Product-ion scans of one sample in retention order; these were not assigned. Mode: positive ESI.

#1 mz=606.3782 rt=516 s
mass/charge = 154.9650; 166.0910; 175.1326; 233.1683; 254.1413; 371.2245; 389.2384; 404.7336; 433.2587; 440.7222; 447.2803; 505.3163; 506.3283; 517.1481; 525.8344; 564.3528; 587.3319; 606.3743
Abund = 5.38; 5.24; 5.98; 7.19; 5.38; 7.06; 6.38; 5.51; 7.26; 5.51; 8.33; 8.13; 5.71; 5.38; 5.24; 6.18; 5.31; 100.00

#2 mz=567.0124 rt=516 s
mass/charge = 117.0875; 143.1024; 157.0931; 157.1172; 158.9588; 175.1294; 268.2051; 312.3178; 331.1850; 349.1783; 351.2111; 389.2379; 391.1753; 447.2762; 505.3229; 547.3352; 548.3384; 567.0091
Abund = 19.28; 6.27; 6.27; 6.66; 13.16; 7.44; 6.27; 7.60; 7.52; 9.17; 6.50; 22.25; 8.07; 10.73; 7.29; 10.58; 8.23; 100.00

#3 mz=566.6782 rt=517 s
mass/charge = 108.0842; 117.0870; 158.9581; 226.9498; 313.1810; 319.1242; 319.1707; 363.1885; 371.2297; 389.2325; 403.2193; 417.1819; 424.7357; 447.2841; 505.3151; 551.2873; 563.3645; 566.6754
Abund = 7.57; 10.38; 9.22; 11.74; 12.22; 15.81; 11.25; 8.15; 9.80; 11.35; 12.22; 10.19; 7.57; 9.12; 8.34; 9.02; 10.57; 100.00

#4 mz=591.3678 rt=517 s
mass/charge = 108.0779; 158.9674; 166.0501; 233.1663; 300.8753; 331.1984; 353.7010; 371.2329; 389.2375; 394.7101; 411.2426; 412.7477; 447.2438; 505.2871; 512.1513; 567.3227; 588.8486; 591.3669
Abund = 6.01; 5.85; 6.09; 8.35; 10.60; 6.87; 6.32; 8.11; 9.59; 6.16; 7.02; 6.01; 7.96; 8.27; 5.93; 11.00; 10.92; 100.00

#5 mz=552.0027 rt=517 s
mass/charge = 108.0821; 115.0759; 117.0874; 132.9883; 157.1006; 275.1049; 320.8421; 333.1389; 378.2539; 381.2834; 390.2441; 391.1911; 424.2511; 435.2721; 446.2610; 447.2818; 523.6693; 552.0005
Abund = 10.87; 10.87; 12.48; 11.46; 10.87; 26.00; 10.72; 25.26; 11.75; 10.72; 13.36; 12.19; 10.58; 11.31; 16.74; 11.90; 13.07; 100.00

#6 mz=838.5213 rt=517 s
mass/charge = 108.0828; 117.0882; 131.0332; 175.1310; 226.9502; 235.1040; 323.1680; 377.1672; 609.2906; 609.3315; 725.4101; 755.4629; 791.8122; 805.4855; 806.8805; 809.5179; 810.0227; 838.5212
Abund = 3.09; 3.63; 2.35; 2.51; 3.12; 2.61; 2.48; 3.21; 2.64; 2.99; 2.51; 2.38; 2.48; 3.18; 2.38; 2.51; 3.44; 100.00

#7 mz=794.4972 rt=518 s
mass/charge = 99.0791; 103.0396; 117.0871; 157.0983; 157.1177; 175.1258; 186.1155; 191.0883; 215.1308; 291.2060; 367.2580; 579.3154; 637.3456; 765.4936; 765.9908; 791.8084; 792.1447; 794.4967
Abund = 2.58; 1.86; 2.46; 1.31; 1.56; 2.95; 1.60; 1.33; 1.78; 1.73; 1.38; 1.62; 1.61; 2.05; 3.21; 1.58; 2.40; 100.00

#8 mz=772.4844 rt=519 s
mass/charge = 99.0802; 115.0732; 117.0900; 157.1014; 175.1301; 233.1712; 245.0942; 313.1933; 331.2009; 361.1689; 477.2572; 505.1794; 535.2877; 743.4744; 743.9766; 744.4854; 747.7980; 772.4842
Abund = 2.35; 2.78; 3.24; 2.46; 2.09; 2.08; 1.52; 1.67; 1.52; 2.23; 1.47; 1.75; 1.50; 3.36; 1.62; 2.19; 2.14; 100.00

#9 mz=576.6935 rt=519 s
mass/charge = 133.0807; 177.1087; 197.1134; 255.1517; 280.8993; 327.2125; 328.1725; 371.2216; 389.2434; 439.2670; 447.2672; 448.2773; 503.3090; 505.3134; 539.3088; 574.0074; 575.0013; 576.6937
Abund = 9.03; 6.02; 6.72; 8.57; 5.94; 6.02; 5.94; 6.41; 7.65; 5.94; 7.80; 7.72; 9.96; 12.35; 6.87; 12.12; 8.34; 100.00

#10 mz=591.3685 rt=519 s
mass/charge = 108.0821; 109.0701; 118.0959; 233.1390; 374.7168; 388.2086; 389.2406; 412.2349; 418.2220; 439.7629; 447.2778; 482.2908; 489.2573; 490.8107; 549.3569; 588.9993; 589.3567; 591.3680
Abund = 12.66; 8.15; 9.23; 9.87; 9.55; 7.73; 10.41; 7.83; 7.73; 8.91; 16.74; 8.80; 10.19; 8.04; 9.98; 7.73; 9.23; 100.00

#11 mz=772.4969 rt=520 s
mass/charge = 108.0853; 116.0737; 117.0889; 157.1223; 175.1300; 226.9437; 331.2009; 361.1784; 362.1729; 535.3046; 593.3475; 709.4150; 743.4866; 743.9951; 747.8162; 762.7126; 770.9816; 772.4955
Abund = 2.67; 1.17; 2.57; 1.09; 1.24; 1.41; 1.04; 1.53; 1.01; 0.99; 1.30; 1.47; 1.32; 1.51; 1.75; 1.07; 0.97; 100.00

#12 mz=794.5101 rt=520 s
mass/charge = 115.0725; 117.0924; 175.1302; 177.1106; 389.2488; 405.2098; 579.3273; 580.3479; 710.5887; 747.4813; 747.8059; 765.5071; 766.0146; 791.5065; 791.8254; 792.5141; 792.8206; 794.5112
Abund = 2.02; 2.98; 1.70; 2.44; 1.99; 1.48; 1.53; 2.31; 1.74; 1.73; 1.50; 2.53; 1.74; 2.71; 1.66; 1.87; 1.52; 100.00

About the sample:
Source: Mus musculus
MS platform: maXis
Sample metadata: material: feces; time: day after treatment: d17; method: C18 reverse phase, positive ESI LC-MS/MS; treatment stage: Post-treatment; treatment: drinking water only (control)
Repository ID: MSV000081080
